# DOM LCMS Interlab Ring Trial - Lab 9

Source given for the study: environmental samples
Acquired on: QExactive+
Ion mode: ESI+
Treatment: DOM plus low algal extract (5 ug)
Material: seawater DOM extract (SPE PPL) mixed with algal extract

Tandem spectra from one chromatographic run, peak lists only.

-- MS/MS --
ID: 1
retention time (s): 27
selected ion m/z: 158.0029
# MZ;Abundance
125.0025;100
106.9922;41
97.0080;26
78.9975;5

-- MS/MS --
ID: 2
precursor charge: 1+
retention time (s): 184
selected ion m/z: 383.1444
# MZ;Abundance
383.1448;100
319.1154;55
365.1353;51
351.1206;47
301.1061;36
365.1229;35
273.1117;35
259.0960;34
347.1099;34
287.0903;31
337.1245;30
203.1067;29
231.1016;29
189.0910;27
213.0910;27
217.0857;27
351.1538;26
305.1016;26
201.0909;25
277.1067;24
291.1220;23
245.0804;23
241.0854;23
323.1269;23
333.1087;22
215.1066;21
365.0842;21
229.0858;20
175.0752;20
229.1224;20
227.1060;19
366.1180;19
173.0964;19
203.0701;18
219.1012;18
125.0599;18

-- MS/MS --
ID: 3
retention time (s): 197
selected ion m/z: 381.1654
# MZ;Abundance
381.1655;100
349.1408;32
363.1548;20
349.1029;16
363.1061;15
317.0995;15
201.0910;14
257.1167;14
345.1302;14
317.1359;13
289.1051;13
335.1125;13
229.0858;12
271.0959;12
299.1276;12
257.0803;12
303.1191;11
331.1286;11
243.1025;11
243.1112;11
215.1066;11
189.0910;11
231.1016;11
156.0808;11
244.0964;11
271.1321;10
321.1470;10
213.0911;10
217.0867;10
345.0945;10
275.0908;9
363.1204;9
215.0705;9
335.1487;9
285.1105;9
173.0959;9

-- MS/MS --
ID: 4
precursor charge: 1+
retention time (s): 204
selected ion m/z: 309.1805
# MZ;Abundance
309.1797;100
86.0969;31
196.0968;28
277.1176;27
291.1337;20
231.1004;19
263.1264;19
203.1067;18
245.1161;18
291.1207;18
179.0701;17
263.0912;17
292.1176;17
217.0861;16
203.0703;15
189.0909;15
277.1538;14
136.0757;14
175.0752;13
217.1220;13
249.1227;13
161.0959;13
249.1110;12
273.1112;12
159.0804;12
245.0808;12
291.0827;11
235.0952;11
147.0806;11
291.0990;11
173.0960;11
264.1228;10
246.1121;10
249.0745;10
124.0758;9
185.0960;9

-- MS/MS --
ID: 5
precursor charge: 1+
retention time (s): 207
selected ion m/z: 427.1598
# MZ;Abundance
331.1162;100
395.1452;94
349.0903;86
345.1333;85
363.1436;76
303.0862;71
275.0912;71
243.1011;69
247.0958;69
217.1222;69
285.1117;67
391.1018;67
327.1224;63
303.1223;60
331.0804;59
70.0658;59
381.1175;59
317.1016;58
203.1065;57
409.1636;57
363.1067;57
243.0650;57
287.0910;56
229.0858;56
257.1162;56
217.0855;55
271.0966;55
391.1398;55
317.1380;54
259.0964;54
289.1064;53
335.1120;53
299.1275;52
163.0753;52
257.0804;52
137.0597;52

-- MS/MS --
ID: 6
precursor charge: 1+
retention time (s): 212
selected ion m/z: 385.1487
# MZ;Abundance
349.1262;100
289.1065;97
303.1227;89
261.1122;81
353.1362;78
201.0906;76
233.0810;75
307.1158;74
215.1066;73
243.1017;71
271.0965;71
247.0963;70
321.1329;68
335.1123;65
205.0861;65
109.0650;62
229.0860;60
189.0906;59
275.0902;57
331.1172;56
217.0860;55
317.1009;55
219.1019;54
177.0909;53
203.1062;53
293.1014;53
83.0496;52
307.0802;52
321.0947;51
173.0959;51
261.0760;50
367.1382;49
367.0998;48
303.0845;48
257.0804;48
86.0969;48

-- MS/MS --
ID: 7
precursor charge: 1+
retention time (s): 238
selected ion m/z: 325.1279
# MZ;Abundance
307.1153;100
261.1119;88
219.1017;87
247.0963;86
325.1263;86
279.1222;84
205.0860;74
201.0909;69
233.1174;65
191.1066;65
265.1065;65
173.0960;63
233.0813;55
289.1069;54
229.0859;51
177.0909;49
191.0701;46
161.0960;45
203.1065;45
215.1064;42
275.0903;42
307.1536;41
293.0981;39
187.0753;38
189.0910;38
159.0804;38
293.1152;37
119.0859;37
219.0653;36
163.0753;36
243.1016;35
205.1223;34
175.1118;34
265.1195;34
121.0649;33
217.1219;33

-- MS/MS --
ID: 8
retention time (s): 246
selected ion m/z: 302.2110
# MZ;Abundance
302.2109;100
229.1823;11
287.0504;10
214.1589;2
286.0466;1

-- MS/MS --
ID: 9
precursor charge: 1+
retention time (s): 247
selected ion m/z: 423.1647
# MZ;Abundance
405.1559;100
391.1489;97
345.1309;93
359.1473;79
387.1425;72
377.1573;68
345.0965;68
405.1143;65
281.1170;65
299.1268;63
341.1383;63
257.1170;62
327.1209;61
285.1109;60
239.1065;56
313.1426;55
331.1176;55
317.1003;54
313.1051;53
377.1219;52
215.1066;50
229.1226;49
271.0961;49
299.0904;49
229.0858;45
317.1363;42
227.1062;42
225.0912;42
271.1326;42
199.1122;41
359.1125;41
243.1016;41
231.1015;40
175.0752;40
255.1018;40
83.0497;39

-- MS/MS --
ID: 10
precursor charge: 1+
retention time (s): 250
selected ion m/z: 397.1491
# MZ;Abundance
333.1322;100
138.0550;99
68.0614;91
379.1362;80
301.1071;79
319.1164;77
273.1118;70
361.1275;66
231.1015;64
397.1465;63
351.1422;60
315.1221;50
245.1174;50
287.1269;50
259.0968;48
255.1012;46
227.1065;46
291.1227;44
173.0961;42
203.0708;41
189.0907;40
213.0911;40
241.0855;39
217.0857;39
347.1093;39
329.1010;38
229.1223;37
83.0497;37
287.0904;37
215.1065;36
243.1011;35
365.1361;35
337.1280;35
217.1221;35
177.0909;35
229.0855;34

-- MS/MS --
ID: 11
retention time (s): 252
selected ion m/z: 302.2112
# MZ;Abundance
302.2111;100
287.0504;57
68.0913;8
229.1824;6
286.0466;3

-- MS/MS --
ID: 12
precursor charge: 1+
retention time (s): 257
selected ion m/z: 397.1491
# MZ;Abundance
273.1116;100
319.1164;96
379.1355;87
333.1330;83
301.1069;80
397.1435;69
259.0965;65
361.1269;61
291.1226;60
245.1174;59
231.1015;55
213.0910;52
347.1098;52
255.1015;51
315.1222;48
277.1065;47
189.0908;46
215.1066;45
227.1064;45
83.0496;42
351.1407;42
217.0859;41
329.1018;41
175.0751;40
287.1268;40
243.1012;39
337.1283;39
305.0988;39
217.1223;38
245.0807;38
365.1227;37
305.1365;36
109.0651;36
157.1014;36
185.0959;36
159.0806;36

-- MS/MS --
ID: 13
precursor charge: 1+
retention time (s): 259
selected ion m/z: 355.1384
# MZ;Abundance
231.1014;100
277.1069;97
337.1260;92
249.1121;78
291.1218;78
217.0860;76
355.1364;75
259.0963;67
203.1064;65
305.1015;65
309.1329;61
263.0911;56
263.1275;55
295.1171;54
319.1169;54
235.0963;53
189.0908;53
175.0753;50
161.0959;50
311.2324;50
273.1120;49
323.1285;48
173.0960;46
203.0703;43
245.1170;43
207.1011;42
185.0959;41
319.1527;40
159.0803;39
175.1116;39
245.0809;39
215.1065;38
213.0908;38
221.0810;37
147.0804;37
177.0910;36

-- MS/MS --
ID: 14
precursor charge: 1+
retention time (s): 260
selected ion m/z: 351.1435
# MZ;Abundance
351.1418;100
333.1302;98
305.1370;75
245.1171;75
273.1114;69
287.1270;63
231.1010;55
319.1287;55
315.1219;55
259.0960;53
213.0908;49
259.1328;48
291.1204;47
203.1064;45
227.1067;41
185.0959;40
231.1378;39
245.0810;38
269.1171;38
241.1223;37
157.1010;36
217.1223;35
199.1117;34
301.1046;34
215.1067;33
255.1014;33
287.1634;32
171.1169;32
217.0861;32
175.0753;31
164.0705;31
173.0960;31
229.1221;30
144.0655;30
187.1115;29
277.1064;29

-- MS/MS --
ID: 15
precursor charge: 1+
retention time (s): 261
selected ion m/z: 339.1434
# MZ;Abundance
261.1120;100
59.0499;96
321.1311;91
339.1425;89
275.1273;84
233.1171;75
293.1378;73
219.1016;71
173.0960;70
215.1065;69
279.1221;67
303.1225;63
243.1014;62
201.0909;59
233.0809;58
205.0860;56
247.0963;53
187.1116;50
247.1326;49
257.1171;46
189.0909;45
191.1067;44
229.0859;43
289.1059;43
177.0908;43
307.1165;42
229.1221;42
175.0753;41
261.0756;41
307.1320;41
159.0805;40
293.1020;38
203.1063;38
161.0960;37
147.0804;37
205.1224;36

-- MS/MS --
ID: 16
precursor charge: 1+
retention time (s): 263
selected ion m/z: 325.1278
# MZ;Abundance
325.1268;100
247.0965;92
307.1166;91
219.1016;74
279.1224;73
261.1119;66
205.0859;63
265.1067;62
233.1172;56
233.0811;52
201.0910;52
229.0862;51
177.0909;50
191.1065;47
293.1137;47
173.0960;46
307.1521;45
275.0910;44
293.1011;39
215.1066;39
163.0752;39
265.1195;37
289.1067;37
272.0916;37
159.0805;35
175.1120;34
187.0753;32
191.0703;32
243.1016;32
187.1115;32
119.0857;30
203.1065;30
219.0654;28
161.0961;28
109.0650;28
205.1221;28

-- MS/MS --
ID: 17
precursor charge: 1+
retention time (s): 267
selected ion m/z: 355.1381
# MZ;Abundance
277.1069;100
337.1275;87
231.1015;81
309.1327;72
217.0855;62
355.1367;59
249.1119;58
291.1222;58
259.0962;55
189.0909;55
203.1065;54
295.1171;54
305.1011;52
263.0916;51
235.0965;49
245.0807;48
173.0959;48
245.1171;46
323.1094;45
319.1171;45
119.0857;40
263.1274;40
109.0651;39
187.1116;39
213.0910;39
147.0804;38
191.1063;38
185.0961;37
161.0959;37
319.1537;35
205.0858;35
177.0909;35
217.1219;35
219.1013;34
233.1173;32
145.1010;32

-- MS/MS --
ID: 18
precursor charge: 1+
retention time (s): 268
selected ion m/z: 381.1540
# MZ;Abundance
363.1440;100
317.1379;98
303.1212;97
335.1476;90
257.1170;87
381.1523;87
345.1331;87
105.0703;83
285.1116;79
275.1277;74
243.1014;74
289.1433;74
229.1221;72
349.1436;64
215.1068;59
289.1043;58
189.0910;58
247.0968;56
271.1330;54
303.0860;52
229.0861;50
203.1064;50
157.1014;49
173.0962;48
231.1015;48
363.1059;47
138.0549;46
199.1115;45
331.1177;45
299.1271;44
211.1113;44
197.0960;43
246.1853;43
321.1302;43
119.0857;43
201.0912;42

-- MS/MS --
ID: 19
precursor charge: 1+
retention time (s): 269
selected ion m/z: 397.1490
# MZ;Abundance
319.1165;100
379.1369;96
273.1119;86
259.0961;84
231.1013;80
333.1322;80
397.1445;76
301.1067;76
351.1414;72
361.1273;68
347.1103;64
291.1223;63
217.0859;61
287.0907;60
241.0859;56
245.1169;51
213.0906;51
157.1011;51
305.1371;50
277.1068;49
255.1011;48
203.1064;48
219.1015;46
305.1011;44
227.1064;44
329.1019;43
215.1068;43
379.1715;43
365.1232;42
173.0961;42
175.0751;41
189.0907;40
217.1221;39
315.1584;39
229.1222;38
109.0651;38

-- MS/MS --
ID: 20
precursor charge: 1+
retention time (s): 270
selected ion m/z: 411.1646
# MZ;Abundance
393.1522;100
315.1223;97
361.1263;81
287.1274;81
301.1066;80
347.1479;80
227.1064;79
375.1431;79
259.0965;72
213.0909;68
255.1012;67
273.1116;67
333.0968;67
333.1305;63
217.0860;62
343.1180;60
301.1428;59
201.0909;57
269.1170;57
319.1146;56
365.1570;55
231.1018;53
329.1381;52
245.0810;52
245.1170;51
411.1595;50
393.1147;50
259.1327;50
271.1327;48
241.1220;47
189.0909;47
305.1368;46
243.1374;46
291.1219;46
173.0960;46
241.0859;45

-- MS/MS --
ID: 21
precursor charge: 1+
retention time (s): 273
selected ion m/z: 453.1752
# MZ;Abundance
453.1738;100
389.1579;88
435.1664;84
375.1061;77
371.1487;77
375.1408;74
357.1329;72
127.0391;67
255.1012;67
417.1544;65
421.1586;61
343.1161;58
269.1166;56
315.1216;55
311.1275;53
215.1064;51
273.1115;50
329.1377;47
361.1255;46
339.1235;46
301.1056;45
393.1528;45
283.1328;45
403.1012;45
297.1115;44
287.1272;44
81.0342;44
241.0860;44
389.1202;43
283.0962;42
121.0649;42
343.1541;40
163.0754;40
243.1014;40
201.0909;40
285.1116;39

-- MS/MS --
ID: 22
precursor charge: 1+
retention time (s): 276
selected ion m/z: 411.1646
# MZ;Abundance
333.1329;100
109.0651;99
141.0909;92
393.1515;92
315.1218;90
287.1277;83
375.1426;82
347.1476;82
361.1270;75
273.1121;73
333.0969;69
213.0910;68
259.0958;64
347.1098;63
227.1066;62
245.1171;61
255.1010;60
231.1011;59
189.0909;58
343.1162;56
305.1381;56
81.0704;55
203.1069;53
269.1165;52
245.0812;52
283.0963;52
287.0909;51
297.1119;51
187.1116;50
215.1068;50
365.1571;49
177.0910;49
217.0856;49
185.0963;48
203.0701;48
291.1228;48

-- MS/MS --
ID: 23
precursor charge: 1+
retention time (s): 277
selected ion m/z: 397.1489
# MZ;Abundance
319.1171;100
379.1368;71
291.1220;69
273.1118;66
351.1423;65
361.1281;64
397.1432;60
245.1169;60
259.0965;59
301.1068;59
231.1015;58
365.1227;53
333.1322;53
347.1102;49
337.1256;47
241.0860;47
213.0909;46
259.1327;46
217.0861;44
203.1063;44
215.1065;42
287.1272;40
227.1063;40
245.0808;39
287.0909;38
277.1064;37
361.1625;36
189.0910;36
241.1223;35
255.1009;35
175.0752;35
201.0909;35
243.1014;34
283.0959;34
205.0857;34
305.1002;34

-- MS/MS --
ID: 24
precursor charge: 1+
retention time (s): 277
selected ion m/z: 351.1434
# MZ;Abundance
351.1394;100
333.1315;61
305.1376;52
273.1116;50
245.1171;49
287.1273;43
279.9456;39
231.1015;35
227.1063;35
259.1326;33
291.1219;33
217.1220;30
213.0910;30
259.0961;29
315.1217;29
199.1116;28
333.1669;26
189.0910;26
217.0858;26
203.1064;25
290.9616;25
185.0960;24
171.1167;23
255.1012;22
157.1012;22
203.0700;22
241.1221;21
201.0908;21
319.1293;21
291.0854;21
269.1169;20
159.0803;20
245.0810;20
315.1587;20
277.1061;20
319.1160;19

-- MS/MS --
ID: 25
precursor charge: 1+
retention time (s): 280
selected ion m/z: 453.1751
# MZ;Abundance
68.1019;100
357.1328;75
453.1711;68
343.1171;58
375.1429;56
315.1207;51
389.1591;50
375.1066;46
421.1610;41
329.1372;40
435.1277;40
329.1000;40
297.1123;38
435.1663;36
339.1215;35
109.0650;34
301.1434;34
403.1381;34
243.1013;34
417.1546;34
315.0862;32
311.1273;32
389.1228;32
269.1170;32
347.1479;31
217.0856;30
213.0905;30
83.0496;30
393.1176;30
255.1013;29
215.1062;29
269.0805;29
283.1323;28
285.1116;28
229.1220;28
361.1282;28

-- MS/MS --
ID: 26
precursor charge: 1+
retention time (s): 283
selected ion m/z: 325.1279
# MZ;Abundance
247.0963;100
325.1260;88
219.1016;84
307.1535;83
307.1168;81
279.1225;76
265.1065;69
293.0283;67
201.0909;58
205.0858;58
233.1172;58
173.0959;50
159.0804;49
191.1065;48
233.0810;47
229.0856;47
177.0908;46
187.0751;46
275.0908;46
203.1066;45
189.0909;43
261.1115;42
293.0991;40
191.0701;39
247.1325;38
163.0753;38
289.1427;38
237.1116;36
161.0959;36
147.0804;36
205.1222;36
215.1065;34
187.1115;34
145.1010;33
261.1483;33
149.0960;33

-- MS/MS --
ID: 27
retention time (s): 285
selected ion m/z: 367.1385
# MZ;Abundance
289.1066;100
367.1340;100
349.1270;78
349.1618;64
321.1327;63
261.1116;62
243.1013;61
303.1217;58
229.0858;55
215.1065;53
335.1095;51
275.1269;51
201.0907;50
307.1164;45
303.1586;43
271.1324;42
271.0960;41
317.0999;40
219.1015;39
275.0906;38
289.1423;38
187.0752;38
331.1536;38
331.1176;37
247.0963;36
217.1220;35
229.1220;35
243.1376;35
187.1118;34
257.0804;33
257.1166;33
109.0651;33
171.1167;32
317.1373;32
189.0908;31
203.1063;31

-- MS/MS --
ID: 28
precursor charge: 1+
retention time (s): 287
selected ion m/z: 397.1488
# MZ;Abundance
319.1166;100
273.1118;96
259.0960;78
347.1117;75
301.1068;73
231.1017;73
379.1367;70
351.1427;69
397.1428;65
333.1315;63
361.1640;59
213.0911;57
245.1168;57
291.1222;56
361.1275;54
287.0910;53
337.1248;53
227.1064;53
217.0858;53
203.1065;51
189.0910;51
277.1067;50
365.1190;49
215.1068;47
315.1225;46
305.1376;45
255.1012;45
305.1006;44
245.0810;43
241.0858;42
241.1222;42
259.1327;42
173.0958;40
185.0961;40
175.0754;38
95.0495;38

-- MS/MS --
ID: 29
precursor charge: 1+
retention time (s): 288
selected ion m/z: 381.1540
# MZ;Abundance
363.1413;100
381.1527;99
317.1381;98
303.1220;98
335.1477;90
257.1171;85
275.1274;81
345.1328;75
243.1015;74
285.1115;69
215.1062;68
229.1220;66
261.1118;66
321.1312;62
271.0963;59
331.1161;58
229.0856;55
201.0907;55
247.0966;55
299.1274;54
271.1326;53
203.1065;52
231.1014;52
187.1119;50
289.1434;49
289.1065;48
171.1166;44
275.0909;42
157.1012;42
363.1802;42
159.0804;42
213.1275;42
303.0858;42
199.1113;41
239.1065;41
259.1324;41

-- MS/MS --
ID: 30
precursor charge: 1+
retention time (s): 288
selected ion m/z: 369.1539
# MZ;Abundance
291.1220;100
351.1415;94
245.1169;94
305.1379;90
273.1120;88
231.1014;88
319.1168;85
259.0961;67
217.0860;67
203.1066;65
245.0807;65
151.0753;62
369.1487;61
277.1064;60
309.1329;58
263.0909;58
217.1223;57
263.1278;53
185.0961;53
189.0908;52
109.0650;52
323.1455;52
177.0910;51
159.0803;51
205.0857;50
333.1317;50
287.1271;49
173.0961;49
249.1125;49
259.1327;48
301.1062;47
231.0650;47
213.0910;47
227.1064;46
157.1011;46
203.0698;46

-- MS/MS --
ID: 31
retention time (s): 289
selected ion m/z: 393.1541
# MZ;Abundance
393.1501;100
375.1417;69
315.1215;51
347.1478;51
269.1171;43
287.1271;41
329.1376;40
301.1428;39
241.1220;37
333.1312;37
255.1012;34
227.1063;33
357.1324;32
245.1168;31
301.1057;30
343.1159;29
213.0906;29
283.0964;28
297.1112;27
283.1325;27
361.1404;26
375.1766;26
229.1221;24
273.1115;24
211.1114;23
231.1016;23
315.1577;23
357.1682;22
311.1274;22
215.1066;21
259.1326;21
199.1116;20
109.0650;20
241.0860;20
259.0959;20
273.1482;20

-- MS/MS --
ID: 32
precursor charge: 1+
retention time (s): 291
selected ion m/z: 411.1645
# MZ;Abundance
393.1521;100
333.1324;100
375.1430;72
301.1063;71
315.1218;70
287.1277;70
361.1278;60
231.1012;58
319.1165;54
227.1062;52
273.1116;52
305.1377;51
333.0966;49
305.1016;49
291.1223;49
347.1468;48
229.1223;48
351.1407;47
201.0907;46
215.1065;46
217.0856;45
365.1569;44
269.1172;43
189.0910;42
241.1219;42
153.0546;41
255.1015;41
301.1424;40
245.1173;40
175.0754;40
213.0908;40
259.1327;39
241.0859;39
199.1116;39
329.1380;38
173.0963;38

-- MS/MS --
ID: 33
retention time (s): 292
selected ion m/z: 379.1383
# MZ;Abundance
379.1348;100
361.1630;55
361.1263;47
333.1324;44
315.1222;42
315.1585;40
301.1067;40
241.1219;39
343.1526;37
301.1429;37
255.1010;35
273.1115;34
319.1160;34
241.0856;33
227.1064;32
333.1688;31
245.1171;31
287.1268;30
259.0966;29
255.1374;29
283.1324;28
269.1170;27
229.1220;27
231.1017;27
201.0909;26
273.1486;26
213.0910;25
215.1065;25
297.1486;25
343.1179;24
287.0909;24
259.1332;24
185.0959;23
199.1117;23
319.1508;23
283.0963;23

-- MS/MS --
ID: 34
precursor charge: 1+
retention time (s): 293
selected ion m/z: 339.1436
# MZ;Abundance
339.1426;100
261.1118;96
321.1317;82
215.1065;67
201.0908;66
247.0963;64
275.1275;63
219.1015;61
173.0959;60
233.1172;59
293.1380;58
279.1222;57
243.1013;55
289.1057;52
191.1065;49
321.1680;45
307.1142;43
229.0858;41
177.0908;40
119.0856;40
175.0753;39
205.0857;39
159.0804;38
247.1327;37
303.1225;36
233.0808;36
187.1117;35
175.1115;35
205.1221;34
157.1011;34
203.1062;33
265.1068;33
187.0751;33
163.0752;31
189.0910;31
303.1592;30

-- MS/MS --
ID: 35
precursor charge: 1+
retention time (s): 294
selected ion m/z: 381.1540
# MZ;Abundance
381.1505;100
363.1422;91
303.1217;77
317.1379;69
257.1169;60
345.1326;58
335.1479;56
215.1066;54
331.1171;53
243.1014;50
285.1118;50
229.1220;47
321.1310;47
275.1279;46
201.0908;42
289.1064;41
261.1121;41
271.0961;39
289.1424;39
349.1262;39
229.0862;37
189.0907;34
213.1275;34
199.1117;34
363.1761;34
345.1685;33
171.1166;32
247.0961;32
299.1279;32
203.1065;32
231.1014;31
349.1411;31
159.0804;31
187.1117;30
233.1169;30
205.0858;29

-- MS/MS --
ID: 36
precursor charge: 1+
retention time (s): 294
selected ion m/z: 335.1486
# MZ;Abundance
335.1450;100
317.1370;52
289.1429;52
271.1326;41
229.1223;39
257.1169;39
275.1270;36
215.1066;35
243.1379;29
201.0909;28
243.1016;25
173.0959;25
229.0860;25
275.0909;24
299.1276;22
317.1739;21
261.1120;20
249.1231;20
157.1012;20
211.1116;20
289.1067;19
233.1171;19
187.1116;18
201.1273;18
303.1370;18
109.0651;18
257.0807;18
203.1066;18
189.0909;17
159.0804;17
171.1168;17
247.1327;17
247.0963;17
159.1166;17
164.0705;17
215.0704;17

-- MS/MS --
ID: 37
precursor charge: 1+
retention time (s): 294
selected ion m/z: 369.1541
# MZ;Abundance
351.1425;100
291.1224;96
273.1119;87
231.1014;85
305.1375;84
319.1168;80
245.1171;77
369.1516;65
203.1066;61
309.1326;59
259.0962;58
277.1068;56
249.1121;55
333.1327;54
217.1221;53
189.0908;53
291.0865;52
217.0861;51
263.1273;47
337.1262;46
323.1485;46
213.0909;45
287.1277;44
173.0962;44
187.1115;42
163.0753;41
301.1065;41
205.0856;40
161.0959;40
227.1061;40
177.0909;39
157.1011;39
219.1013;38
203.0702;38
263.0909;38
235.0965;35

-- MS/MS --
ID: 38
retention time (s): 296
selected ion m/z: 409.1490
# MZ;Abundance
409.1458;100
331.1169;63
391.1370;50
391.1725;50
313.1427;43
285.1121;42
345.1324;42
363.1424;41
313.1068;39
373.1638;39
215.1067;36
349.1268;36
317.1375;35
303.1219;35
377.1201;34
229.1224;34
227.1068;33
285.1481;33
299.1271;32
359.1103;32
243.1013;31
271.0958;31
271.1323;28
345.1692;28
289.1068;28
257.1169;27
331.1517;27
317.1010;26
109.0652;26
213.0911;25
217.0855;25
241.1217;24
201.0909;24
231.1015;24
177.0906;23
373.1274;23

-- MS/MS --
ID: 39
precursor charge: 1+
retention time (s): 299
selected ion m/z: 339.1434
# MZ;Abundance
261.1118;100
339.1422;95
233.1171;83
321.1324;83
279.1223;76
219.1014;72
201.0908;65
293.1383;63
243.1014;60
173.0959;59
275.1276;57
307.1158;57
247.0964;56
215.1066;55
289.1064;49
233.0809;44
205.0858;44
303.1223;44
187.1116;41
321.1691;40
247.1329;40
177.0910;37
159.0803;37
229.0859;35
191.1065;34
187.0751;34
189.0910;33
145.1013;33
175.1117;33
159.1170;31
303.1591;31
161.0962;31
257.1172;31
279.0859;30
163.0750;30
83.0496;30

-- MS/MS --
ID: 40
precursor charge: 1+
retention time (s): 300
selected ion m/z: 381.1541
# MZ;Abundance
381.1503;100
363.1426;99
303.1222;97
243.1013;64
317.1377;60
285.1118;59
257.1172;58
275.1277;53
261.1119;51
331.1161;51
335.1468;50
215.1066;50
289.1064;50
229.1222;44
173.0960;40
345.1333;40
289.1426;39
321.1312;38
363.1778;37
189.0909;36
247.0963;35
201.0908;35
271.0962;35
229.0856;32
197.0961;32
349.1407;32
345.1690;31
271.1328;31
231.1015;31
299.1274;31
225.0905;30
217.0859;29
171.1167;29
243.1378;29
187.0751;29
187.1116;29
